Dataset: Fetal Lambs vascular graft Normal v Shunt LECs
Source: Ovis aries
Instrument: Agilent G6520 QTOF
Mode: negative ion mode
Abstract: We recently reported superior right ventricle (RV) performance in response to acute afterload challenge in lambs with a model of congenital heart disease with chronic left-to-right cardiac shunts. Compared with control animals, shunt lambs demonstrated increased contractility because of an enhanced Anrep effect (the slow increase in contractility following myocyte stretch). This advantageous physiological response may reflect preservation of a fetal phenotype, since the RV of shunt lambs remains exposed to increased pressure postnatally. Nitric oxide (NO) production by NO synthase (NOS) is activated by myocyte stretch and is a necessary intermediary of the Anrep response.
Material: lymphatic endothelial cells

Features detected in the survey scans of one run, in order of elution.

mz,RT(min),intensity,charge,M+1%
514.763,16.77,1.4e3,-,-
412.808,16.79,3.8e3,-,-
592.763,16.79,3.7e3,-,-
314.834,16.79,2.9e3,-,-
416.797,16.79,1.8e3,-,-
276.867,16.80,4.0e3,-,-
434.860,16.80,3.5e3,-,-
254.900,16.80,2.9e3,-,-
154.942,16.80,2.1e3,-,-
190.892,16.80,1.9e3,-,-
188.937,16.80,1.7e3,-,-
212.886,16.80,1.4e3,-,-
118.951,16.82,4.2e3,-,-
196.918,16.82,3.2e3,-,-
256.881,16.82,2.7e3,-,-
410.804,16.82,1.7e3,-,-
516.779,16.82,1.7e3,-,-
332.860,16.82,1.5e3,-,-
552.722,16.82,1.5e3,-,-
494.798,16.84,3.3e3,-,-
200.952,16.84,1.9e3,-,-
766.655,16.84,1.8e3,-,-
650.690,16.84,1.4e3,-,-
418.807,16.85,1.9e3,-,-
242.882,16.85,1.5e3,-,-
274.834,16.87,2.9e3,-,-
256.882,16.87,2.6e3,-,-
652.716,16.87,2.2e3,-,-
492.774,16.87,2.1e3,-,-
158.937,16.87,1.7e3,-,-
378.819,16.87,1.6e3,-,-
178.973,16.89,5.4e3,-,-
214.934,16.89,2.7e3,-,-
396.826,16.89,2.6e3,-,-
252.901,16.89,2.6e3,-,-
614.753,16.89,2.1e3,-,-
670.690,16.89,1.4e3,-,-
630.730,16.90,3.8e3,-,-
196.921,16.90,3.1e3,-,-
474.804,16.90,1.8e3,-,-
192.884,16.90,1.6e3,-,-
356.840,16.92,3.4e3,-,-
252.906,16.92,2.2e3,-,-
650.703,16.92,1.5e3,-,-
258.860,16.94,3.4e3,-,-
554.815,16.94,2.2e3,-,-
340.858,16.94,1.6e3,-,-
750.679,16.94,1.5e3,-,-
510.771,16.95,4.0e3,-,-
292.843,16.95,3.4e3,-,-
240.889,16.95,2.0e3,-,-
334.851,16.97,4.4e3,-,-
576.786,16.97,1.6e3,-,-
194.879,16.97,1.6e3,-,-
414.807,16.99,2.3e3,-,-
358.864,16.99,1.8e3,-,-
338.835,16.99,1.6e3,-,-
820.654,16.99,1.5e3,-,-
256.891,17.00,2.7e3,-,-
474.815,17.00,1.7e3,-,-
298.861,17.00,1.7e3,-,-
398.806,17.00,1.4e3,-,-
372.812,17.02,3.4e3,-,-
514.768,17.02,1.8e3,-,-
456.841,17.04,3.6e3,-,-
662.680,17.04,2.0e3,-,-
746.675,17.04,1.5e3,-,-
332.867,17.05,1.8e3,-,-
244.965,17.05,1.7e3,-,-
782.642,17.05,1.5e3,-,-
428.776,17.07,1.6e3,-,-
436.834,17.07,1.4e3,-,-
592.773,17.09,5.4e3,-,-
646.708,17.09,3.5e3,-,-
354.845,17.10,3.0e3,-,-
338.830,17.10,1.5e3,-,-
476.809,17.10,1.5e3,-,-
474.813,17.12,2.1e3,-,-
530.740,17.14,1.7e3,-,-
782.655,17.14,1.4e3,-,-
179.009,17.17,2.4e3,-,-
414.815,17.17,2.2e3,-,-
192.996,17.17,2.2e3,-,-
416.802,17.17,1.6e3,-,-
848.663,17.17,1.4e3,-,-
528.739,17.17,1.4e3,-,-
192.993,17.19,2.3e3,-,-
712.726,17.19,1.8e3,-,-
730.687,17.19,1.4e3,-,-
318.875,17.20,3.6e3,-,-
354.844,17.20,2.5e3,-,-
662.692,17.20,2.0e3,-,-
412.810,17.22,2.8e3,-,-
554.817,17.22,2.5e3,-,-
258.864,17.22,2.1e3,-,-
474.805,17.24,1.8e3,-,-
218.927,17.24,1.7e3,-,-
276.873,17.25,2.0e3,-,-
690.748,17.27,3.0e3,-,-
452.819,17.27,2.6e3,-,-
